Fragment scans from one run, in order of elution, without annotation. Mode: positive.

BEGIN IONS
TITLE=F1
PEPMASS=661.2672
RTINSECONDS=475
659.4647 39
631.9716 47
582.4611 72
581.4675 32
562.2987 42
557.3959 32
542.4120 35
541.4075 100
523.3687 34
513.3831 51
454.4663 31
453.3386 38
451.1212 32
405.3535 32
385.2249 31
383.7578 40
380.2651 34
343.3198 31
339.3016 35
317.2394 38
297.2965 34
283.1089 41
265.1088 84
243.1236 34
236.0977 33
197.0957 49
158.9622 44
107.0871 32
END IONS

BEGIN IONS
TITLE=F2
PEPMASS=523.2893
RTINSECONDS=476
523.2823 26
521.3439 100
520.4957 29
520.3958 18
516.5895 36
503.4715 21
487.5342 25
485.3573 33
465.7350 16
459.8104 41
457.2962 23
442.1385 32
439.3102 27
432.7697 21
425.3749 30
418.8172 37
364.8865 29
339.2907 27
326.7411 34
308.8076 29
273.0202 29
229.1507 30
225.2484 39
211.0948 43
210.7682 18
174.0989 22
120.0776 28
108.8861 33
END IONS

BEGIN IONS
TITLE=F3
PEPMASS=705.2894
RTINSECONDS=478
703.4370 34
696.1829 43
663.5330 39
645.2532 34
626.3158 47
625.4409 34
597.3858 34
595.0438 31
588.4555 30
585.4382 100
521.3453 29
493.4048 31
443.8602 56
430.9055 30
392.2247 39
363.2693 34
353.2168 44
313.2754 34
309.1245 29
289.1360 35
270.9758 30
239.0855 30
173.0425 35
171.1082 33
158.9649 31
149.1338 37
136.0121 40
134.9998 43
END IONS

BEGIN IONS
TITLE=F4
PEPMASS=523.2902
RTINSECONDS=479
521.3418 100
521.2824 23
521.1643 30
520.4786 23
520.3923 27
505.3049 36
486.2136 29
483.3524 30
472.5417 24
467.2102 32
452.8145 43
451.7353 26
449.2180 38
447.3179 36
435.6899 21
381.8004 20
328.8350 25
291.0582 26
288.9808 43
286.8873 23
275.7996 23
273.8928 33
269.2068 30
233.8866 23
208.0388 26
188.9109 48
156.9843 35
149.0514 33
END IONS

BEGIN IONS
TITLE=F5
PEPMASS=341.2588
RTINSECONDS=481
341.2588 19
339.2945 100
300.1758 40
296.0460 22
286.2639 30
270.9924 37
229.1330 52
201.8711 27
193.1711 22
END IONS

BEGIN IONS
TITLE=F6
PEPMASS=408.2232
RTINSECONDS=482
406.7171 59
406.3841 36
406.3332 100
406.2276 55
404.0807 35
403.9807 18
403.3730 28
402.7617 47
397.7851 52
391.2162 40
387.2709 47
385.8034 47
378.8038 62
365.1489 48
342.0233 58
285.1602 44
270.9985 20
270.9756 74
250.0671 42
229.8984 51
192.0413 41
135.0020 71
118.8900 47
END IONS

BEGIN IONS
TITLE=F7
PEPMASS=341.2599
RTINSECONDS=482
341.2590 77
339.2858 87
339.2174 77
339.1698 66
322.3139 28
319.0639 58
301.1381 74
270.9854 53
252.8819 34
191.0884 100
184.8924 72
135.0020 77
END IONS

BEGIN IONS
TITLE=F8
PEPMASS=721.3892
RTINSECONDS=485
719.4999 100
708.0790 54
704.4564 39
675.4738 37
675.4324 32
629.8884 37
590.3062 29
586.9507 28
563.1966 32
518.9720 61
515.9799 39
470.9509 31
448.9394 26
436.9616 28
432.8987 49
382.9909 32
381.3376 32
381.2929 27
367.2628 41
367.1522 39
365.1570 32
320.9688 31
274.1924 37
273.9552 46
245.0952 42
229.0817 26
135.0115 25
106.9534 49
END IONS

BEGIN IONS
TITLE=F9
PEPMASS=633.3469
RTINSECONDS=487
631.4777 63
631.4597 100
631.4415 94
631.3654 62
630.4371 52
615.8379 52
612.0364 76
608.6884 57
595.4415 52
593.3651 51
573.2999 65
566.8239 49
504.3695 67
432.9313 86
430.9296 57
427.0018 59
424.8744 48
410.1919 48
389.3999 63
362.9329 59
359.0298 56
358.0124 65
318.3499 46
269.9546 57
268.2114 65
240.2498 67
228.9550 76
226.9450 84
END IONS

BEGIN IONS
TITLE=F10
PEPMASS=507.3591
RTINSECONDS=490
507.3665 37
505.3494 27
441.2441 26
437.2321 27
357.3298 22
353.2059 21
331.1013 21
313.3088 29
283.2183 20
283.1772 100
269.2767 28
264.8170 22
253.1545 22
239.1626 20
226.2743 22
225.2637 20
221.1314 26
195.1285 39
193.0218 30
179.9475 26
177.1117 31
176.1743 22
139.1491 23
134.0582 30
133.0864 74
117.0294 23
89.1215 24
89.0670 24
END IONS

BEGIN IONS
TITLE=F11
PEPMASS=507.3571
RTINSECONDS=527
505.3888 58
505.3401 63
505.2417 47
505.1433 59
505.0896 68
504.3080 56
461.8142 83
460.2760 71
459.6657 10
448.7284 93
437.2318 63
405.9512 70
394.1819 47
381.3314 88
381.2791 66
372.8861 75
338.1703 64
306.8945 25
304.9697 61
304.9072 93
276.1530 100
226.9512 46
216.9316 85
205.1412 90
192.9277 30
183.1083 66
116.1291 66
END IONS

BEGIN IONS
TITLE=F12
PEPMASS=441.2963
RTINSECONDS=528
439.3486 65
439.2534 71
439.2225 76
438.7352 67
436.4665 64
432.7536 67
377.2371 100
375.2146 64
371.1666 51
309.8158 49
304.9697 76
226.9482 82
210.2256 69
201.0406 56
196.0413 47
192.1049 67
173.0765 78
END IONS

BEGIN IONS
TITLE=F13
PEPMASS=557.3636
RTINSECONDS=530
554.8924 43
553.8943 36
549.5707 28
548.2420 47
539.4248 28
527.5253 32
513.3391 46
479.2616 38
433.0396 29
429.2754 39
424.8956 38
420.8806 33
406.9506 38
358.6986 53
352.9106 64
352.2978 55
328.9359 36
305.2585 26
286.9546 45
270.9924 46
270.9695 54
226.9574 100
197.9659 43
197.0738 53
190.9264 48
184.9820 41
135.0069 45
129.9908 56
END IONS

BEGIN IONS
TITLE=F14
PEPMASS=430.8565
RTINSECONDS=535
429.3046 31
429.1663 41
428.3757 30
428.2233 33
411.2657 34
399.8606 22
394.4593 11
394.2775 15
394.0760 13
391.2093 35
373.3750 12
373.3442 28
364.9331 29
363.1827 24
362.9275 32
362.8907 16
311.3032 29
294.9517 33
229.1844 16
226.9538 100
222.8423 37
219.8905 35
158.9590 65
113.1232 39
END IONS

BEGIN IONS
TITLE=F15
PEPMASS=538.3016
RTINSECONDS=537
538.2985 78
536.6645 72
536.4755 65
536.2681 70
535.4227 65
535.2787 63
535.1673 60
505.2779 60
474.9368 77
458.9368 70
441.2735 82
437.2821 63
430.9220 75
404.9098 60
400.9354 60
367.9459 85
362.9295 75
337.0408 60
297.0330 68
270.9793 58
268.9717 100
265.9626 98
264.9272 68
226.9544 65
226.9064 88
183.0627 90
123.0925 72
120.0080 100
END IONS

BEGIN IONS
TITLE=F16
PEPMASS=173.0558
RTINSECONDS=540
159.1031 83
136.8746 100
132.0705 97
96.9134 89
END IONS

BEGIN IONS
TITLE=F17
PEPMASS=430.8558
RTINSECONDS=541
429.3000 10
429.2054 9
429.1765 8
428.4385 10
428.3032 5
428.2700 10
397.7343 13
388.8628 7
371.2283 8
339.1704 7
337.9987 8
329.9437 7
322.9471 9
312.2904 9
303.0652 9
297.2869 6
293.9953 7
271.0842 11
269.0305 10
229.2023 4
227.9568 6
227.2003 2
226.9527 100
168.0146 10
165.1918 12
158.9712 10
END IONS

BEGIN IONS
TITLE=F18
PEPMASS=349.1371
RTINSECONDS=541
347.1660 71
347.1252 98
331.2499 29
310.1139 100
307.2540 71
307.2017 90
282.1310 76
END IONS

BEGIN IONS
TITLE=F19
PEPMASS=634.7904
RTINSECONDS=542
632.8238 20
632.4424 40
632.1049 45
631.4355 45
631.3399 16
599.3823 19
597.3233 22
567.9056 16
566.8939 26
543.9406 16
498.8934 100
496.9094 17
491.7845 15
479.2051 17
433.9968 15
430.9190 27
418.3376 17
362.9332 20
348.9963 20
315.2160 20
233.1659 16
228.0650 18
227.9570 18
226.9523 36
224.8906 22
159.9728 22
158.9674 20
135.0069 19
END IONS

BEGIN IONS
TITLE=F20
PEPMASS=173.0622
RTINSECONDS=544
156.0133 66
155.0678 96
135.1040 83
125.8453 100
114.8631 13
END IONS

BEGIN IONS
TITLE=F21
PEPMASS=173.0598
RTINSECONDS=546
171.0666 42
159.1055 47
157.1187 44
157.0788 48
149.8370 17
146.0972 100
143.8809 24
139.0903 34
135.9007 7
135.1085 58
130.0406 40
128.9311 61
107.9703 43
80.0814 16
END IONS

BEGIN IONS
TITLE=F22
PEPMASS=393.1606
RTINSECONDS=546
391.2756 83
391.2165 70
391.1890 60
391.1063 42
357.8546 87
331.1735 100
311.1763 43
184.8899 87
158.9574 74
END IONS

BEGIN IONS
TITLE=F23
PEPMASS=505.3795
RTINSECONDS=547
503.3698 35
503.3228 67
502.3970 36
502.3658 37
437.2513 58
436.9036 39
430.9056 43
388.8511 42
320.8620 47
314.3189 37
313.3083 53
311.1731 35
308.8571 43
300.9799 43
299.9588 43
298.9705 61
263.2553 37
255.2646 51
252.8761 40
251.1796 44
243.9441 85
243.1025 55
198.2348 44
197.2275 100
175.1437 63
155.1769 61
134.1136 47
129.1234 48
END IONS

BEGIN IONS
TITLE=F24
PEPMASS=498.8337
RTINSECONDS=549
497.2232 28
496.8816 30
496.3329 34
495.8530 30
468.3207 32
463.2958 28
458.9457 61
457.3484 28
456.8421 32
456.3064 30
453.3483 29
430.9189 43
402.2277 26
364.9330 28
362.9279 90
360.0078 34
321.1225 37
320.8694 38
314.8523 27
293.9955 33
273.3432 27
245.0643 26
227.9569 28
226.9540 100
200.0687 32
171.1371 38
158.1033 32
118.9771 34
END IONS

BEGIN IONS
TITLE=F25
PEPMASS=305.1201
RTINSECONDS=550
303.2036 61
303.1401 53
303.0997 100
265.1474 33
227.2332 47
177.1344 51
122.0988 16
END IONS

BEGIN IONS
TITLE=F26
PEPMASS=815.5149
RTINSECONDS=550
815.5150 100
803.2533 35
778.3462 32
773.3853 35
772.3563 35
697.0079 39
680.8945 34
679.9238 32
613.9340 43
601.4105 32
546.3610 32
522.7961 33
514.8820 32
498.8925 35
474.9366 35
447.8962 36
430.9156 52
418.9604 31
365.8912 32
338.9730 35
315.0039 35
270.9802 40
236.9948 31
226.9496 63
223.9217 32
217.1106 33
182.0920 39
135.0024 38
END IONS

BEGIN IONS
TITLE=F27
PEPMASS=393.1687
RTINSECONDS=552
391.1996 93
391.0943 64
388.7680 33
357.3539 11
331.1769 24
331.1516 55
323.3616 25
323.0468 36
263.0193 69
256.8913 45
242.8168 86
234.8916 24
230.2758 100
216.0414 67
196.1388 86
158.9674 64
157.9479 64
140.0000 64
END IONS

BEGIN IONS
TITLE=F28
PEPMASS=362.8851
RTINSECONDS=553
361.3605 18
361.2545 18
361.1474 17
360.3663 13
360.1586 16
360.0793 15
314.9545 17
305.1611 14
289.1295 13
261.1447 12
250.0832 23
232.0793 14
228.9643 23
227.9581 17
226.9526 100
225.8495 13
210.0411 20
184.8900 17
177.9378 13
159.9702 17
159.0403 4
158.9637 37
156.9518 15
137.0702 13
END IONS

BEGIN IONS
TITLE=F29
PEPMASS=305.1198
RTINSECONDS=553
303.1440 70
303.0985 55
297.8154 59
282.1009 65
242.9039 53
190.9869 50
135.0069 100
129.9885 59
105.8614 50
94.9818 39
END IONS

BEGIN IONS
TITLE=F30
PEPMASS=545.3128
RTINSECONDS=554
543.3862 88
543.2912 38
542.8831 34
542.3500 49
541.8172 54
481.2905 44
476.9297 37
475.9524 46
474.9780 42
474.9370 54
417.1339 45
411.0598 31
409.1053 29
407.9791 43
406.9536 100
371.2822 30
359.2907 50
344.0364 29
342.1529 29
323.7703 38
296.9406 47
271.9696 36
270.9778 38
264.9338 34
262.1555 35
261.1416 38
202.9896 31
129.9886 44
END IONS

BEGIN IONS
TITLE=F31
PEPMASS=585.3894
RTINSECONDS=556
583.4755 49
583.4178 65
583.3375 64
582.4529 65
565.3289 69
564.3924 49
518.3425 67
483.2606 51
483.2256 60
449.9902 67
447.9200 51
422.8677 58
406.9547 60
363.9452 50
362.9323 50
317.0063 56
315.0084 69
312.9871 63
311.9283 64
294.9276 51
283.2620 56
270.9760 56
261.0290 73
255.2421 62
227.1973 55
226.9512 100
225.1145 73
135.0046 53
END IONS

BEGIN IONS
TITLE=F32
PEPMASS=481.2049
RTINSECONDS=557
479.3456 79
479.3063 75
479.2453 44
479.1626 52
478.3919 50
478.2308 100
462.2435 87
439.1452 67
438.4283 75
424.9828 62
413.2785 75
413.2016 71
403.3066 65
373.4332 71
369.0164 62
353.2666 79
348.0126 46
242.9293 48
221.0787 94
184.1147 67
135.0049 87
96.9234 69
END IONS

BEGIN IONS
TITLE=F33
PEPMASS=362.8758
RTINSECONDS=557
361.3501 12
361.1685 15
361.1421 18
361.1156 32
340.1357 8
340.1063 29
294.9487 17
230.8961 8
229.1336 10
228.9679 13
227.9594 10
226.9516 100
218.9182 11
209.0392 16
194.0189 13
189.0863 12
158.9866 21
158.9671 35
108.8845 22
93.0066 13
END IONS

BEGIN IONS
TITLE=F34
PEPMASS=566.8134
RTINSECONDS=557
564.8759 20
564.4739 38
564.4078 21
563.3540 22
563.3115 18
543.6401 19
501.9833 30
430.9204 100
414.3715 21
402.2922 26
363.9383 19
362.9202 92
362.8458 25
343.9116 25
338.9916 27
314.1259 39
296.9137 32
294.9362 42
294.0028 35
287.1609 29
255.2491 20
251.1644 27
227.9513 26
226.9527 97
162.9416 25
158.9679 23
150.0177 20
135.0026 19
END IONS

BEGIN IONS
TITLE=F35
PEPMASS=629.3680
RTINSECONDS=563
627.4349 46
627.3783 100
626.3337 37
611.4231 37
600.3824 36
598.8913 41
592.3931 33
561.4309 38
558.0573 34
557.9633 36
547.2974 44
490.9339 40
426.3209 37
422.9583 52
357.1406 34
320.8661 36
309.2249 32
272.1964 34
270.9850 50
267.9777 35
264.8110 37
247.0623 35
243.9444 33
226.9476 35
214.1597 42
135.0048 42
123.9929 51
84.0287 32
END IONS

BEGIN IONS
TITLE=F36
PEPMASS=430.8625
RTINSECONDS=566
429.3266 20
428.6946 8
426.2959 6
397.2426 10
380.2818 10
365.2943 3
363.1675 9
362.9288 21
311.2892 7
255.8277 10
232.1280 15
230.7657 8
229.0097 11
228.9555 10
227.9480 10
227.0295 11
226.9524 100
158.9878 11
158.9648 8
158.0208 12
155.9613 10
135.0093 12
END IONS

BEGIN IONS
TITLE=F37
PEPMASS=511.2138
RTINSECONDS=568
509.5814 19
509.4107 25
509.3724 19
509.3337 16
509.2510 22
508.5622 19
508.3355 24
507.7829 42
505.3944 12
471.1628 17
441.8214 21
423.3917 14
406.7380 34
406.3327 22
382.3139 16
379.0989 14
338.9689 23
329.9691 14
317.1232 13
310.9661 17
305.1578 25
242.9629 13
221.9727 23
187.0175 22
180.9821 24
158.9626 29
142.9404 100
95.0905 34
END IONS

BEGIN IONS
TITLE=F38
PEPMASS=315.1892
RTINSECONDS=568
313.2653 26
313.2072 100
313.1737 21
308.0883 21
261.7207 22
204.9790 15
195.0537 24
194.1072 17
183.8687 28
176.9359 9
157.9506 30
136.0796 23
135.0092 20
126.8385 22
110.0167 26
104.9177 21
END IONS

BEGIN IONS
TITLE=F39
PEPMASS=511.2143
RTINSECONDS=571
509.3340 35
509.2710 37
508.3336 23
478.2388 31
469.3162 20
440.2545 14
430.9183 37
427.1674 23
425.1914 21
425.1134 14
407.2159 24
394.2064 21
336.8183 21
318.1235 17
316.2841 24
271.1466 27
271.0058 38
270.9828 8
243.9365 23
242.9258 23
145.9220 19
145.0771 12
142.9428 100
135.0070 60
127.9931 28
END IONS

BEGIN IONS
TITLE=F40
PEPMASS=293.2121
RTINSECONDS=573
291.3298 3
291.2585 12
291.2279 12
291.1090 12
273.2116 15
226.9554 18
217.0960 10
208.0990 8
195.1065 11
163.0301 5
161.1370 14
160.1354 100
160.0860 7
158.9662 25
158.9149 11
156.9892 10
142.1273 6
140.1085 11
139.9390 15
126.1111 10
122.1407 12
98.8921 10
90.9928 11
90.9795 13
END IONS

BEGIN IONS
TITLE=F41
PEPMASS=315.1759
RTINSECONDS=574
313.2084 100
245.0644 46
228.9254 45
221.0665 46
210.2635 19
201.9760 66
152.8113 39
135.0047 25
128.0741 54
105.1033 42
END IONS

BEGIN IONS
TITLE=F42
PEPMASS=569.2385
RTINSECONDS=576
567.4470 23
567.3731 32
567.3171 25
567.2811 18
566.3762 26
534.3403 21
522.2108 17
514.4410 23
483.1785 27
458.9550 15
435.7158 30
432.8833 26
431.1957 28
430.9179 83
427.0241 21
416.1151 24
367.0884 27
363.9288 22
362.9259 93
351.1305 22
313.0018 28
294.9316 24
251.1297 17
227.9530 18
226.9536 100
208.1081 30
158.9579 34
133.1524 19
END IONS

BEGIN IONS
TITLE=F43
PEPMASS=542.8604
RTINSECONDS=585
541.2773 18
540.3127 17
539.3418 18
523.5111 11
511.3708 13
510.3274 18
509.5949 16
475.3186 15
475.2189 18
459.9395 13
458.9502 19
439.1485 13
423.0314 15
406.9507 40
387.2517 26
376.1253 16
359.8831 19
336.9167 18
296.1318 18
284.1770 12
282.9673 16
272.9813 13
271.1727 11
270.9790 100
226.9634 23
136.0076 18
135.0007 17
85.0844 23
END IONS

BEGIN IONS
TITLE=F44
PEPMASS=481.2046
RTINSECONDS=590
479.1862 75
478.7463 93
478.2979 56
349.1774 85
317.0797 55
305.9742 56
275.0689 11
270.9687 76
252.9734 100
243.9402 60
219.9428 47
188.9868 85
157.1359 44
END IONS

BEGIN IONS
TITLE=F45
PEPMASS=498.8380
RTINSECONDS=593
497.2317 10
496.3142 12
495.9014 12
477.9425 10
458.9283 9
433.1928 12
430.1746 16
429.3330 10
392.3945 9
371.1746 9
364.9352 8
362.9232 44
338.9688 8
329.2247 11
310.9098 11
306.8982 11
298.0181 7
265.9614 11
227.2302 9
226.9527 100
213.1238 17
188.9354 9
186.0906 11
158.9664 22
153.0130 13
141.0688 12
103.1357 14
88.8981 7
END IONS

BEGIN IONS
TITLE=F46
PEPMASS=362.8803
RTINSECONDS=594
361.2696 11
361.1563 19
361.1329 15
360.3738 11
334.8304 12
329.1957 14
304.9629 12
298.0248 5
232.7982 9
229.1149 12
229.0757 11
227.9651 10
226.9539 100
226.9243 11
226.8224 8
220.7764 12
159.9715 15
158.9679 33
145.1488 4
134.1642 11
115.9748 8
115.0338 13
90.9833 3
79.8714 11
END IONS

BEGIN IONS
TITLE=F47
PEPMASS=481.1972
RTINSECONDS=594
478.2774 59
471.9489 52
442.7334 100
441.2817 67
440.1663 76
413.0104 65
394.3362 49
352.3462 73
347.1880 64
300.9831 10
272.9745 75
265.9613 51
257.1404 48
221.1609 60
213.1586 51
197.1966 10
END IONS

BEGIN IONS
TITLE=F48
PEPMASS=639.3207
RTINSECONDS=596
637.3910 51
635.7769 44
610.3018 49
606.8948 56
603.4192 42
571.9019 42
571.5355 40
569.3158 44
540.3598 51
463.4034 43
436.9792 40
432.9255 40
420.8860 44
384.9727 48
362.9290 54
349.1419 42
314.9940 46
311.3000 56
270.9831 44
249.2190 48
226.9517 100
226.8109 61
221.9730 43
162.0461 45
160.9763 53
153.0059 57
129.9956 51
89.9577 45
END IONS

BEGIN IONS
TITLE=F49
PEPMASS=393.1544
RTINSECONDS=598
391.2492 96
391.2177 77
391.1866 67
357.0092 100
327.9377 54
327.1922 58
270.9734 81
266.7479 74
226.9489 58
207.9789 42
191.0148 77
181.0092 68
154.0291 58
140.9888 11
END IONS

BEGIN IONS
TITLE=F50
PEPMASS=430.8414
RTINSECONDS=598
429.3208 45
429.2804 10
429.2090 10
429.1526 6
428.2832 8
428.2338 7
413.2339 9
405.3272 8
387.3778 10
387.0762 8
373.2639 7
365.1655 10
363.3008 9
362.9274 61
362.2016 9
361.1382 11
360.1216 7
311.3001 9
295.9487 10
294.9413 13
261.1260 7
227.9512 17
226.9524 100
182.8962 8
175.1435 8
171.8958 8
158.9666 12
90.9740 9
END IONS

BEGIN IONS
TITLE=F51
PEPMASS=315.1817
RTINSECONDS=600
313.3713 64
313.2082 83
312.3611 39
280.0663 100
268.8514 51
259.9855 61
243.0501 19
195.8468 32
177.0658 39
136.1215 58
END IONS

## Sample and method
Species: Homo sapiens
MS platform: maXis
This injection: extract: ethanol-water (1:1); method: electrospray ionization (positive), C18 reverse phase, maXis Impact; material: skin swab; clinical group: healthy
Dataset: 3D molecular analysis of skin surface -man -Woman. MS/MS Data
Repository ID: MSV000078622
